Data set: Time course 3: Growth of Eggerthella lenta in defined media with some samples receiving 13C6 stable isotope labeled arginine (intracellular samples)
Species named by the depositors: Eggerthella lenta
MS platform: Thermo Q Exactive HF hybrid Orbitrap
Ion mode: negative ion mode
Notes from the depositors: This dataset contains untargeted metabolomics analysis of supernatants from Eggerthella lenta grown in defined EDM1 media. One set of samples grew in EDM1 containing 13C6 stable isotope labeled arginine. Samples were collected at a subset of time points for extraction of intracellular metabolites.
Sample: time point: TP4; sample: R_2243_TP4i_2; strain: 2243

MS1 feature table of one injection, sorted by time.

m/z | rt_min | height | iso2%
244.8972 | 4.61 | 2.2e4 | -
146.9713 | 4.61 | 2.1e4 | -
214.8924 | 4.61 | 1.7e4 | -
190.9381 | 4.61 | 1.6e4 | -
214.8896 | 4.61 | 1.4e4 | -
189.8891 | 4.61 | 1.4e4 | -
100.9050 | 4.61 | 1.3e4 | -
60.4752 | 4.61 | 1.3e4 | -
105.0174 | 4.61 | 1.2e4 | -
235.0825 | 4.62 | 1.2e5 | -
215.8808 | 4.62 | 7.5e4 | -
298.0784 | 4.62 | 4.9e4 | -
182.9195 | 4.62 | 3.0e4 | -
184.9150 | 4.62 | 1.6e4 | -
184.8899 | 4.62 | 1.4e4 | -
186.9057 | 4.62 | 1.3e4 | -
893.5858 | 4.64 | 1.5e4 | -
186.1138 | 4.64 | 1.2e4 | -
124.8912 | 4.65 | 2.3e4 | -
102.9336 | 4.65 | 1.9e4 | -
165.0751 | 4.65 | 1.3e4 | -
195.9061 | 4.66 | 1.1e5 | -
161.8848 | 4.66 | 3.5e4 | -
214.9364 | 4.66 | 2.7e4 | -
214.8205 | 4.66 | 2.6e4 | -
242.9000 | 4.66 | 2.6e4 | -
187.8575 | 4.66 | 2.4e4 | -
199.0284 | 4.66 | 1.9e4 | -
145.0143 | 4.66 | 1.5e4 | -
131.0827 | 4.66 | 1.5e4 | -
219.9301 | 4.66 | 1.4e4 | -
241.9662 | 4.66 | 1.3e4 | -
263.9200 | 4.67 | 1.7e4 | -
145.9418 | 4.70 | 1.2e5 | -
170.8842 | 4.70 | 7.1e4 | -
338.8594 | 4.70 | 4.6e4 | -
159.8869 | 4.70 | 4.4e4 | -
180.9191 | 4.70 | 3.4e4 | -
183.8982 | 4.70 | 2.7e4 | -
185.0127 | 4.70 | 2.5e4 | -
212.0168 | 4.70 | 2.1e4 | -
146.9049 | 4.70 | 2.1e4 | -
212.0635 | 4.70 | 1.4e4 | -
151.0071 | 4.70 | 1.4e4 | -
405.8322 | 4.70 | 1.3e4 | -
220.8732 | 4.70 | 1.2e4 | -
189.9044 | 4.70 | 1.2e4 | -
166.8918 | 4.71 | 1.5e4 | -
212.1333 | 4.72 | 1.9e4 | -
222.9137 | 4.73 | 2.2e4 | -
214.8682 | 4.73 | 1.8e4 | -
91.0204 | 4.75 | 5.3e4 | -
146.9705 | 4.75 | 2.2e4 | -
130.0510 | 4.76 | 1.0e5 | -
193.9269 | 4.76 | 1.2e4 | -
116.0718 | 4.77 | 1.3e5 | -
159.0776 | 4.77 | 2.5e4 | -
146.9417 | 4.77 | 1.6e4 | -
100.9535 | 4.79 | 1.9e4 | -
342.9876 | 4.79 | 1.7e4 | -
357.0557 | 4.80 | 6.6e4 | -
279.0392 | 4.80 | 6.6e4 | -
281.0363 | 4.80 | 2.1e4 | -
103.0038 | 4.81 | 1.3e5 | -
140.9861 | 4.81 | 5.4e4 | -
187.8156 | 4.81 | 1.8e4 | -
337.8622 | 4.81 | 1.7e4 | -
190.9182 | 4.81 | 1.5e4 | -
290.8540 | 4.81 | 1.3e4 | -
113.0086 | 4.82 | 2.1e4 | -
192.9330 | 4.82 | 2.0e4 | -
146.9725 | 4.82 | 1.8e4 | -
136.8945 | 4.82 | 1.6e4 | -
187.9107 | 4.82 | 1.5e4 | -
190.9746 | 4.83 | 2.1e4 | -
150.9164 | 4.83 | 1.4e4 | -
312.0954 | 4.85 | 1.6e5 | -
336.8591 | 4.85 | 1.2e5 | -
329.0856 | 4.85 | 4.9e4 | -
228.9048 | 4.85 | 3.5e4 | -
190.8809 | 4.85 | 3.0e4 | -
112.9637 | 4.85 | 2.8e4 | -
206.9219 | 4.85 | 2.4e4 | -
185.8960 | 4.85 | 1.7e4 | -
352.8531 | 4.85 | 1.5e4 | -
324.8466 | 4.85 | 1.5e4 | -
191.9286 | 4.86 | 3.3e4 | -
214.8236 | 4.86 | 2.5e4 | -
146.9063 | 4.86 | 2.1e4 | -
241.8290 | 4.86 | 1.3e4 | -
302.0664 | 4.86 | 1.3e4 | -
196.9220 | 4.87 | 1.7e4 | -
340.8551 | 4.88 | 1.7e4 | -
146.9075 | 4.91 | 1.3e4 | -
134.8948 | 4.91 | 1.3e4 | -
100.9049 | 4.94 | 1.5e4 | -
191.9795 | 4.94 | 1.5e4 | -
146.9415 | 4.94 | 1.4e4 | -
297.8274 | 4.96 | 1.6e4 | -
388.8421 | 4.97 | 3.0e4 | -
146.9333 | 4.97 | 1.8e4 | -
268.1404 | 4.97 | 1.3e4 | -
213.8836 | 4.98 | 7.8e4 | -
98.9069 | 4.98 | 4.0e4 | -
486.7670 | 4.98 | 2.3e4 | -
101.9520 | 4.98 | 1.9e4 | -
390.8379 | 4.98 | 1.6e4 | -
100.9051 | 4.98 | 1.5e4 | -
328.8291 | 4.98 | 1.4e4 | -
89.0245 | 5.00 | 1.8e5 | -
140.9862 | 5.00 | 5.8e4 | -
355.8499 | 5.00 | 2.4e4 | -
190.9183 | 5.00 | 1.8e4 | -
223.9122 | 5.00 | 1.7e4 | -
145.0256 | 5.00 | 1.7e4 | -
353.8492 | 5.01 | 3.3e4 | -
212.0196 | 5.01 | 2.2e4 | -
187.8133 | 5.02 | 2.4e4 | -
484.7908 | 5.02 | 1.8e4 | -
482.7903 | 5.02 | 1.7e4 | -
334.8641 | 5.02 | 1.7e4 | -
190.9759 | 5.06 | 2.6e4 | -
146.9716 | 5.06 | 2.1e4 | -
214.8682 | 5.06 | 1.7e4 | -
128.0619 | 5.06 | 1.3e4 | -
130.0510 | 5.08 | 1.2e5 | -
61.9798 | 5.08 | 3.2e4 | -
187.8162 | 5.08 | 2.3e4 | -
112.9646 | 5.08 | 1.9e4 | -
176.9493 | 5.08 | 1.9e4 | -
146.9074 | 5.08 | 1.5e4 | -
75.0088 | 5.09 | 5.4e4 | -
190.8796 | 5.09 | 2.3e4 | -
248.9340 | 5.09 | 1.8e4 | -
255.8958 | 5.09 | 1.6e4 | -
282.9147 | 5.09 | 1.5e4 | -
187.8511 | 5.09 | 1.4e4 | -
153.9001 | 5.11 | 6.5e4 | -
140.9862 | 5.11 | 5.3e4 | -
194.1035 | 5.11 | 2.2e4 | -
189.9074 | 5.11 | 1.5e4 | -
189.8123 | 5.11 | 1.5e4 | -
89.0245 | 5.12 | 1.7e5 | -
102.0198 | 5.12 | 1.0e5 | -
87.0088 | 5.12 | 5.9e4 | -
129.0388 | 5.12 | 4.6e4 | -
335.8623 | 5.13 | 2.5e4 | -
146.9705 | 5.13 | 1.6e4 | -
236.1141 | 5.14 | 2.2e4 | -
195.8947 | 5.14 | 1.7e4 | -
128.0098 | 5.14 | 1.3e4 | -
240.9111 | 5.16 | 6.3e4 | -
199.8870 | 5.17 | 7.7e4 | -
87.0089 | 5.17 | 7.4e4 | -
91.0193 | 5.17 | 5.3e4 | -
187.9075 | 5.17 | 2.8e4 | -
212.1307 | 5.17 | 2.2e4 | -
155.8971 | 5.17 | 2.1e4 | -
189.9050 | 5.17 | 1.7e4 | -
187.8711 | 5.17 | 1.6e4 | -
357.8265 | 5.17 | 1.6e4 | -
186.8643 | 5.18 | 3.1e4 | -
198.8902 | 5.18 | 1.4e4 | -
212.0873 | 5.18 | 1.3e4 | -
343.8206 | 5.18 | 1.2e4 | -
124.9840 | 5.20 | 6.7e4 | -
326.8304 | 5.20 | 2.4e4 | -
214.8218 | 5.20 | 1.9e4 | -
236.9010 | 5.21 | 1.9e4 | -
125.8992 | 5.21 | 1.4e4 | -
112.0517 | 5.21 | 1.3e4 | -
93.0080 | 5.22 | 3.5e4 | -
189.8099 | 5.22 | 1.6e4 | -
116.9961 | 5.26 | 1.2e4 | -
130.0510 | 5.27 | 1.6e5 | -
111.0201 | 5.27 | 1.5e5 | -
116.0718 | 5.27 | 1.1e5 | -
61.9798 | 5.27 | 3.2e4 | -
403.8319 | 5.27 | 2.3e4 | -
143.0544 | 5.28 | 1.4e4 | -
187.8537 | 5.28 | 1.3e4 | -
274.1123 | 5.30 | 2.3e4 | -
161.0457 | 5.30 | 2.2e4 | -
203.1039 | 5.31 | 3.5e4 | -
141.0307 | 5.31 | 2.9e4 | -
212.0182 | 5.32 | 2.1e4 | -
90.9883 | 5.33 | 5.6e4 | -
170.9970 | 5.35 | 3.1e4 | -
189.8119 | 5.35 | 1.3e4 | -
187.9098 | 5.36 | 2.5e4 | -
385.8453 | 5.36 | 2.2e4 | -
189.9063 | 5.36 | 1.5e4 | -
242.0157 | 5.36 | 1.3e4 | -
358.8469 | 5.36 | 1.2e4 | -
89.0245 | 5.37 | 1.7e5 | -
114.0561 | 5.37 | 2.8e4 | -
146.9720 | 5.37 | 2.2e4 | -
212.1321 | 5.37 | 2.1e4 | -
113.0077 | 5.37 | 2.1e4 | -
214.9380 | 5.37 | 1.6e4 | -
140.9862 | 5.38 | 6.1e4 | -
190.9789 | 5.38 | 1.9e4 | -
190.9383 | 5.38 | 1.5e4 | -
134.8946 | 5.38 | 1.3e4 | -
146.0281 | 5.41 | 3.5e4 | -
156.0304 | 5.41 | 1.8e4 | -
145.0256 | 5.41 | 1.5e4 | -
187.8575 | 5.42 | 3.1e4 | -
190.9249 | 5.42 | 2.9e4 | -
100.9052 | 5.44 | 1.4e4 | -
214.8203 | 5.44 | 1.3e4 | -
88.0405 | 5.46 | 2.8e4 | -
179.9029 | 5.47 | 1.6e4 | -
116.9286 | 5.48 | 2.0e5 | -
124.9841 | 5.48 | 1.6e5 | -
130.0510 | 5.48 | 1.5e5 | -
187.8125 | 5.48 | 2.5e4 | -
212.0170 | 5.48 | 2.1e4 | -
190.8791 | 5.48 | 1.9e4 | -
281.9503 | 5.48 | 1.2e4 | -
175.9814 | 5.50 | 7.1e4 | -
226.0910 | 5.50 | 2.5e4 | -
207.0513 | 5.50 | 2.0e4 | -
187.8537 | 5.51 | 1.2e4 | -
248.0803 | 5.52 | 1.9e4 | -
187.9098 | 5.54 | 2.5e4 | -
146.9699 | 5.54 | 1.6e4 | -
212.1340 | 5.55 | 2.1e4 | -
112.9645 | 5.55 | 1.6e4 | -
190.9790 | 5.55 | 1.5e4 | -
189.8543 | 5.56 | 1.5e4 | -
61.9795 | 5.57 | 4.3e4 | -
189.8101 | 5.57 | 1.6e4 | -
116.9286 | 5.58 | 2.0e5 | -
130.0510 | 5.58 | 1.5e5 | -
89.0245 | 5.58 | 1.4e5 | -
193.0701 | 5.58 | 1.5e4 | -
146.0282 | 5.60 | 4.6e4 | -
146.9415 | 5.60 | 1.4e4 | -
91.0203 | 5.61 | 5.0e4 | -
61.9976 | 5.61 | 3.9e4 | -
91.0057 | 5.62 | 4.7e4 | -
190.8809 | 5.62 | 1.7e4 | -
148.9702 | 5.62 | 1.3e4 | -
116.0718 | 5.64 | 1.3e5 | -
91.0073 | 5.65 | 1.9e4 | -
97.9651 | 5.65 | 1.3e4 | -
90.9879 | 5.66 | 5.6e4 | -
116.9286 | 5.69 | 1.9e5 | -
212.0635 | 5.69 | 1.5e4 | -
118.0510 | 5.71 | 1.6e5 | -
111.0201 | 5.71 | 1.3e5 | -
131.0543 | 5.71 | 2.4e4 | -
192.9110 | 5.71 | 2.3e4 | -
212.0194 | 5.73 | 2.3e4 | -
146.9688 | 5.73 | 1.4e4 | -
146.9418 | 5.73 | 1.2e4 | -
91.0189 | 5.74 | 3.7e4 | -
685.3674 | 5.74 | 1.2e4 | -
84.0092 | 5.75 | 3.8e4 | -
148.0439 | 5.76 | 4.4e4 | -
91.0082 | 5.76 | 1.9e4 | -
130.0510 | 5.78 | 1.4e5 | -
61.9798 | 5.78 | 3.5e4 | -
61.9976 | 5.78 | 3.5e4 | -
101.9810 | 5.78 | 2.5e4 | -
185.9496 | 5.78 | 1.5e4 | -
118.0510 | 5.79 | 1.6e5 | -
384.8465 | 5.79 | 2.1e4 | -
212.1306 | 5.81 | 2.2e4 | -
113.0081 | 5.81 | 2.0e4 | -
190.9781 | 5.81 | 1.6e4 | -
189.9075 | 5.81 | 1.5e4 | -
146.9998 | 5.81 | 1.3e4 | -
189.8538 | 5.81 | 1.2e4 | -
254.1111 | 5.81 | 1.2e4 | -
140.9862 | 5.83 | 6.5e4 | -
94.9809 | 5.87 | 1.0e5 | -
212.1343 | 5.89 | 1.7e4 | -
187.8122 | 5.90 | 2.4e4 | -
190.8781 | 5.90 | 1.4e4 | -
160.8044 | 5.90 | 1.3e4 | -
272.0892 | 5.91 | 1.8e4 | -
116.9286 | 5.93 | 1.9e5 | -
340.8361 | 5.93 | 4.8e4 | -
187.9106 | 5.93 | 2.4e4 | -
119.0170 | 5.93 | 2.1e4 | -
162.8792 | 5.93 | 1.3e4 | -
160.8813 | 5.93 | 1.3e4 | -
165.0226 | 5.94 | 8.6e4 | -
91.0084 | 5.94 | 1.4e4 | -
147.9630 | 5.94 | 1.2e4 | -
283.0829 | 5.97 | 1.2e4 | -
129.9758 | 5.98 | 6.9e4 | -
212.0176 | 5.98 | 2.3e4 | -
146.9327 | 5.98 | 1.5e4 | -
189.8542 | 5.99 | 1.9e4 | -
118.0510 | 6.00 | 1.4e5 | -
89.0245 | 6.00 | 1.3e5 | -
146.9701 | 6.00 | 1.9e4 | -
146.9415 | 6.00 | 1.5e4 | -
128.0376 | 6.00 | 1.3e4 | -
111.0201 | 6.02 | 1.4e5 | -
187.8531 | 6.03 | 1.8e4 | -
96.9697 | 6.04 | 6.4e4 | -
130.0510 | 6.05 | 1.2e5 | -
187.9075 | 6.05 | 2.9e4 | -
189.9053 | 6.05 | 1.8e4 | -
190.9759 | 6.05 | 1.5e4 | -
113.0072 | 6.07 | 1.7e4 | -
160.8790 | 6.08 | 2.1e4 | -
235.1454 | 6.08 | 1.7e4 | -
162.8767 | 6.08 | 1.7e4 | -
146.9980 | 6.08 | 1.3e4 | -
116.9286 | 6.09 | 1.8e5 | -
118.0510 | 6.09 | 1.5e5 | -
130.0510 | 6.09 | 1.4e5 | -
264.9476 | 6.09 | 3.1e4 | -
187.8162 | 6.09 | 2.7e4 | -
91.0003 | 6.09 | 2.1e4 | -
277.0618 | 6.09 | 1.4e4 | -
140.9862 | 6.11 | 8.3e4 | -
190.8814 | 6.12 | 1.5e4 | -
187.8135 | 6.13 | 3.5e4 | -
91.0075 | 6.13 | 2.1e4 | -
170.9970 | 6.14 | 8.4e4 | -
165.0751 | 6.14 | 1.6e4 | -
214.8236 | 6.14 | 1.3e4 | -
165.0226 | 6.16 | 9.2e4 | -
146.9716 | 6.16 | 1.6e4 | -
62.9854 | 6.16 | 1.2e4 | -
180.9732 | 6.17 | 1.8e4 | -
212.1345 | 6.17 | 1.5e4 | -
124.9550 | 6.17 | 1.3e4 | -
209.1297 | 6.18 | 5.4e4 | -
267.0737 | 6.19 | 6.5e4 | -
330.0696 | 6.19 | 1.4e4 | -
184.0325 | 6.21 | 4.2e4 | -
112.9644 | 6.21 | 1.9e4 | -
200.0235 | 6.21 | 1.5e4 | -
118.0510 | 6.23 | 1.5e5 | -
173.0044 | 6.24 | 3.2e4 | -
130.0510 | 6.26 | 1.3e5 | -
258.9161 | 6.26 | 1.0e5 | -
129.9758 | 6.26 | 8.5e4 | -
408.8237 | 6.26 | 4.9e4 | -
187.8155 | 6.26 | 4.1e4 | -
330.8074 | 6.26 | 3.2e4 | -
160.8060 | 6.26 | 3.2e4 | -
162.8024 | 6.26 | 2.8e4 | -
187.8707 | 6.26 | 2.2e4 | -
191.9285 | 6.26 | 2.1e4 | -
189.8663 | 6.26 | 1.6e4 | -
230.8822 | 6.26 | 1.2e4 | -
462.8055 | 6.27 | 1.4e4 | -
187.9093 | 6.28 | 3.8e4 | -
189.9072 | 6.28 | 2.5e4 | -
113.0077 | 6.28 | 2.0e4 | -
219.0777 | 6.28 | 1.5e4 | -
190.9774 | 6.28 | 1.3e4 | -
146.9990 | 6.28 | 1.3e4 | -
140.9862 | 6.29 | 6.6e4 | -
273.8915 | 6.31 | 1.6e4 | -
182.8967 | 6.32 | 7.3e4 | -
90.9871 | 6.32 | 3.8e4 | -
187.8511 | 6.32 | 2.3e4 | -
160.8344 | 6.32 | 1.7e4 | -
194.9059 | 6.32 | 1.4e4 | -
187.8533 | 6.33 | 2.3e4 | -
248.9607 | 6.33 | 1.3e4 | -
159.8788 | 6.33 | 1.3e4 | -
116.9967 | 6.36 | 1.3e4 | -
385.8740 | 6.37 | 2.8e4 | -
212.0203 | 6.37 | 1.9e4 | -
358.8470 | 6.39 | 1.3e4 | -
119.9470 | 6.41 | 8.1e4 | -
472.8344 | 6.41 | 2.1e4 | -
125.8993 | 6.41 | 1.3e4 | -
130.0510 | 6.42 | 1.3e5 | -
172.9580 | 6.42 | 2.2e4 | -
254.1250 | 6.43 | 1.7e4 | -
189.8659 | 6.44 | 2.5e4 | -
145.9918 | 6.44 | 2.3e4 | -
187.8704 | 6.44 | 2.1e4 | -
264.8820 | 6.44 | 1.2e4 | -
272.8831 | 6.48 | 1.4e4 | -
376.8128 | 6.49 | 5.3e4 | -
130.8751 | 6.49 | 1.8e4 | -
409.8244 | 6.49 | 1.3e4 | -
386.8417 | 6.50 | 1.1e5 | -
136.9099 | 6.50 | 1.0e5 | -
326.9037 | 6.50 | 4.4e4 | -
160.8819 | 6.50 | 2.7e4 | -
215.8809 | 6.50 | 2.6e4 | -
398.7948 | 6.50 | 2.5e4 | -
91.0070 | 6.50 | 2.5e4 | -
162.8796 | 6.50 | 2.5e4 | -
196.8944 | 6.50 | 2.5e4 | -
189.9087 | 6.50 | 2.0e4 | -
208.9349 | 6.50 | 1.6e4 | -
